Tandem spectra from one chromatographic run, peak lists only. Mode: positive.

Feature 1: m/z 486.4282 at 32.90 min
69.0742|0.396 72.0811|0.303 72.0869|0.809 81.0711|0.858 119.0807|0.520 187.1409|0.326 257.2706|0.382 441.2321|1.000

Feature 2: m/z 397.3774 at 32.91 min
69.0714|0.322 81.0722|0.349 95.0898|0.069 137.1281|0.247 315.1570|1.000 335.2848|0.967 335.3119|0.387 337.2503|0.129 352.3141|0.397 352.3318|0.793 379.3351|0.137 397.3724|0.842

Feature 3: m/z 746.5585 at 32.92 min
89.0613|0.051 127.1401|0.011 131.0654|0.011 133.0860|0.039 177.1111|0.060 219.1289|0.019 221.1384|0.007 265.1602|0.036 271.2584|0.021 309.1827|0.006 547.3171|0.183 547.3494|0.142 729.5237|0.060 746.5510|1.000

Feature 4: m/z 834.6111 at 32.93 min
89.0577|0.023 133.0931|0.038 265.1649|0.040 282.0629|0.055 283.0486|0.041 356.0621|0.161 357.0682|0.077 635.3498|0.062 635.3713|0.062 635.3906|0.082 760.6644|0.090 817.5887|0.093 834.5993|1.000

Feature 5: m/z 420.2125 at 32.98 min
121.0222|0.129 149.0169|1.000

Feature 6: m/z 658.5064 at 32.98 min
89.0606|0.094 133.0880|0.170 177.1059|0.124 309.1940|0.091 371.2288|0.020 415.2562|0.084 459.2643|0.344 459.2894|0.301 641.4572|0.052 658.5029|1.000

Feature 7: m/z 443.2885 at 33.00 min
149.0220|1.000 233.1219|0.025 240.1021|0.051 296.1216|0.175 296.1348|0.088 323.2022|0.030 323.2251|0.030 396.3967|0.099 398.2068|0.165 398.2262|0.376 398.2423|0.201 443.2830|0.035

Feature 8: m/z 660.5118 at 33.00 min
133.0821|0.179 460.3057|0.666 461.2827|1.000

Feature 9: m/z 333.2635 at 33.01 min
91.0572|0.088 92.0605|0.088 98.9843|0.458 241.2638|1.000

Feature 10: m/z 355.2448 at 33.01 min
73.0478|0.185 91.0572|0.102 152.0590|0.131 165.0628|0.283 165.0759|0.091 166.0828|0.137 168.8607|0.138 168.8739|0.046 200.8614|0.251 201.0394|0.050 210.8697|0.052 229.0492|0.268 247.0401|0.223 247.0667|0.223 250.9603|0.230 266.9755|0.116 266.9901|0.090 267.0058|0.290 272.8705|0.059 355.2430|1.000

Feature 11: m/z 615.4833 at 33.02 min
89.0615|0.173 90.0603|0.016 133.0824|0.119 134.0882|0.046 177.1111|0.057 178.1117|0.076 221.1433|0.017 266.1667|0.037 284.0575|0.019 310.1887|0.030 371.2253|0.165 398.2593|0.034 415.2543|0.472 416.2559|0.671 598.4589|0.217 615.4843|1.000

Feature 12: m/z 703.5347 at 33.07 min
89.0610|0.077 133.0840|0.031 133.0910|0.043 134.0860|0.034 253.2428|0.027 265.1534|0.007 503.3097|0.184 504.2908|0.052 504.3116|0.102 504.3281|0.025 703.5359|1.000

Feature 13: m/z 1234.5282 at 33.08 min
327.1405|1.000

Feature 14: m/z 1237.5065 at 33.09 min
1237.4850|1.000 1237.5529|0.053 1237.9923|0.263

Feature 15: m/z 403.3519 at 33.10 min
111.0090|0.596 129.0189|0.578 139.0033|0.567 185.0810|1.000 259.1486|0.091 296.0688|0.584 313.1111|0.300

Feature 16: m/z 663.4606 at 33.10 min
327.0705|0.027 495.2682|0.033 551.3134|0.161 663.4542|1.000

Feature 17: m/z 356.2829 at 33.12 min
70.0689|0.192 73.0461|0.098 91.0599|0.164 93.0659|0.111 161.0919|0.218 165.0739|0.515 177.0899|0.229 251.9669|1.000 267.0018|0.281 267.9925|0.375 338.3484|0.790

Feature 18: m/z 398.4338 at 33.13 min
149.0213|0.101 240.0935|0.085 368.1304|0.026 398.4330|1.000

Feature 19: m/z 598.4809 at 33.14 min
80.9499|1.000 133.0896|0.427 178.8881|0.495

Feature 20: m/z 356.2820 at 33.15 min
107.0872|1.000

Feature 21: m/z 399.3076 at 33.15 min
101.0569|0.821 111.0399|0.287 129.0547|0.927 150.0309|1.000

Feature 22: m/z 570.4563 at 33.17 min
87.0471|0.031 89.0614|0.185 133.0857|0.209 177.1113|0.157 221.1333|0.039 283.1683|0.033 309.1875|0.034 327.1957|0.036 371.2258|1.000 553.4448|0.084 570.4518|0.785

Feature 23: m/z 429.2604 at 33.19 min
71.0894|0.066 81.0737|0.035 83.0849|0.072 189.0105|0.081 283.2835|0.099 301.1494|0.136 321.3135|0.070 338.3384|1.000 429.2556|0.407

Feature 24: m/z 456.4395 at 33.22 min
57.0745|0.011 70.0667|0.012 88.0764|0.015 102.0931|0.017 199.1755|0.009 227.1995|0.399 255.2312|0.020 256.2610|0.407 274.2718|0.035 284.3015|0.015 456.4363|1.000

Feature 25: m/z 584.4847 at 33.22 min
89.0570|0.048 119.0831|0.083 199.1322|0.564 311.2854|1.000 584.4867|0.469

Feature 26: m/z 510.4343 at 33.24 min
134.0910|0.024 177.1077|0.110 283.1657|0.071 283.1782|0.215 418.3185|0.042 510.4340|1.000

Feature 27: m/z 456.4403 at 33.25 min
70.0692|0.007 88.0779|0.010 199.1696|0.012 227.1984|0.267 228.2295|0.043 255.2252|0.073 256.2618|0.253 274.2671|0.023 284.3001|0.018 456.4347|1.000

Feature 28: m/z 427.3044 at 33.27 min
83.0495|0.021 427.3055|1.000

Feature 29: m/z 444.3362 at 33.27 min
175.0151|0.074 444.3299|1.000

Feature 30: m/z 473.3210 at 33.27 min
227.1994|0.202 228.1965|0.177 228.2104|0.025 473.3170|1.000

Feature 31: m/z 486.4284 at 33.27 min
107.0900|0.084 426.3904|1.000

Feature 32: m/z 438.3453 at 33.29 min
57.0727|0.032 89.0596|0.353 133.0859|0.458 177.1117|0.159 195.1176|0.047 239.1463|1.000 421.3678|0.089

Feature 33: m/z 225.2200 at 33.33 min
70.0689|0.051 73.0510|0.103 105.0321|0.093 166.9842|0.117 191.0244|0.188 192.9949|0.691 209.0271|1.000 209.0421|0.174 211.0048|0.044

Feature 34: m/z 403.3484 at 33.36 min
68.9991|0.164 92.0520|0.082 111.0076|0.341 129.0180|0.743 139.0041|0.603 157.0127|0.279 185.0807|1.000 213.0762|0.088 217.0385|0.098 225.0574|0.086 259.1545|0.215 267.0731|0.104 276.0286|0.185 284.2583|0.064 284.2732|0.161 285.1153|0.118 294.0389|0.087 295.0702|0.120 295.0930|0.158 296.0573|0.071 313.1061|0.427 341.0855|0.070 367.0623|0.176 367.0824|0.061 368.0606|0.085 373.1005|0.061 385.0671|0.143 385.0859|0.461

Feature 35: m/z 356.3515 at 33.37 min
57.0706|0.041 69.0711|0.256 79.0552|0.024 81.0696|0.038 81.0756|0.073 83.0861|0.049 88.0742|0.051 91.0565|0.104 95.0904|0.205 97.0998|0.027 106.0818|0.028 109.1031|0.170 111.0774|0.086 135.1216|0.063 167.0899|0.105 201.8613|0.077 251.9650|0.129 254.2428|0.086 267.9969|0.433 268.0082|0.089 275.2713|0.180 310.3006|0.196 310.3137|0.339 338.3405|1.000

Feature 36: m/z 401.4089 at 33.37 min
121.0974|0.085 212.1963|0.038 237.0730|0.060 275.2882|0.021 293.2764|0.166 293.3051|0.088 310.3117|1.000 321.3196|0.069 338.3361|0.320 338.3584|0.107 343.2385|0.048

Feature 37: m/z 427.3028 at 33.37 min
72.0835|0.008 87.0467|0.023 427.3010|1.000

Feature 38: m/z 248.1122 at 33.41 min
70.0654|0.087 71.0785|0.174 84.0842|0.024 98.0562|0.026 98.0985|0.461 110.0916|0.027 115.0559|0.111 124.0850|0.317 125.0950|0.231 126.0888|0.029 130.0897|0.029 156.0795|0.161 170.1145|0.253 205.0844|0.148 230.1353|1.000 232.1060|0.039

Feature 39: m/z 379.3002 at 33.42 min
147.0467|0.013 176.0622|0.069 182.0883|0.014 185.1366|0.014 204.0767|0.067 204.0847|0.060 232.0729|0.457 250.0867|0.206 279.0712|0.052 279.0913|0.218 333.3029|0.616 337.1723|0.057 379.2990|1.000

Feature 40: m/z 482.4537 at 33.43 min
55.0593|0.023 71.0866|0.040 89.0603|0.241 102.0916|0.053 107.0740|0.032 133.0838|0.210 157.0870|0.039 177.1106|0.229 213.1782|0.061 228.2231|0.126 239.1582|0.065 256.2530|0.086 256.2662|0.083 283.1767|1.000 309.2706|0.073 309.2830|0.037 309.2904|0.055 401.0773|0.021 465.3698|0.090 465.3911|0.045 482.4542|0.976

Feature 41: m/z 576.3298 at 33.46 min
117.0726|0.051 119.0843|0.479 133.0666|0.180 157.1007|0.080 235.1465|0.122 237.1590|0.098 243.0927|0.038 243.1096|0.049 263.1289|0.117 397.2091|0.348 411.1567|0.032 531.2295|0.183 531.2797|1.000 576.3322|0.583

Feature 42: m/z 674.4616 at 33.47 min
163.1099|0.150 267.1231|1.000 323.1806|0.281 323.1951|0.468 379.2603|0.051 415.1723|0.583 433.1726|0.515 433.2082|0.217 471.2131|0.057 471.2336|0.254 471.2535|0.424 489.2393|0.604 527.2759|0.359 527.2977|0.179 545.3073|0.851 601.3790|0.255 674.4711|0.473

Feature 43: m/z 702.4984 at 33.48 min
89.0608|0.042 177.1133|0.034 489.2520|0.028 503.3047|0.257 503.3176|0.143 702.4987|1.000

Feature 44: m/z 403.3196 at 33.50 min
111.0082|0.493 129.0196|0.987 139.0046|0.552 185.0818|1.000 217.0373|0.098 247.2428|0.315 259.1471|0.215 295.0722|0.230 313.1036|0.177 385.0905|0.590

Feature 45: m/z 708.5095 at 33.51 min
327.0789|0.082 439.2002|0.391 495.2589|0.618 551.3220|0.428 607.3914|0.676 663.4608|1.000

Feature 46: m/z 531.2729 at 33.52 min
91.0571|0.049 119.0842|0.694 133.0609|0.172 531.2776|1.000

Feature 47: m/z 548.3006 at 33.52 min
95.0533|0.066 119.0866|0.438 133.0675|0.078 193.0089|0.047 263.1359|0.426 305.1509|0.178 306.1366|0.119 397.2034|0.209 531.2803|1.000

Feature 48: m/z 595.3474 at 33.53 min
283.0555|0.077 355.0707|0.115 449.2792|0.194 475.1308|0.033 595.3461|1.000

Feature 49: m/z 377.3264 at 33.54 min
57.0800|0.047 80.9507|0.111 89.0614|0.156 147.0818|0.050 149.0209|0.277 179.0428|0.028 195.1155|0.144 198.0707|0.087 235.1128|0.095 251.0442|0.130 269.0457|0.439 277.1636|0.137 347.1583|0.307 377.3257|1.000

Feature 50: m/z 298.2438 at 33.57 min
82.9486|0.044 208.0336|0.070 249.9851|0.157 266.0151|0.382 266.0280|0.433 282.0547|1.000

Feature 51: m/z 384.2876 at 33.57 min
57.0739|0.202 69.0754|0.104 71.0897|0.042 83.0900|0.177 97.1054|0.074 107.0835|0.052 114.0891|0.054 135.1143|0.088 142.1232|0.060 163.1458|0.096 163.1534|0.032 303.2962|0.068 303.3109|0.175 321.3181|0.295 338.3392|1.000 366.0914|0.144

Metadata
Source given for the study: vinegar
MS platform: Agilent 5977B,  TripleTOF5600
Material: commercial vinegar
Study: Comprehensive Metabolomic Comparison of Five Cereal Vinegars Using Non-Targeted and Chemical Isotope Labeling LC-MS Analysis
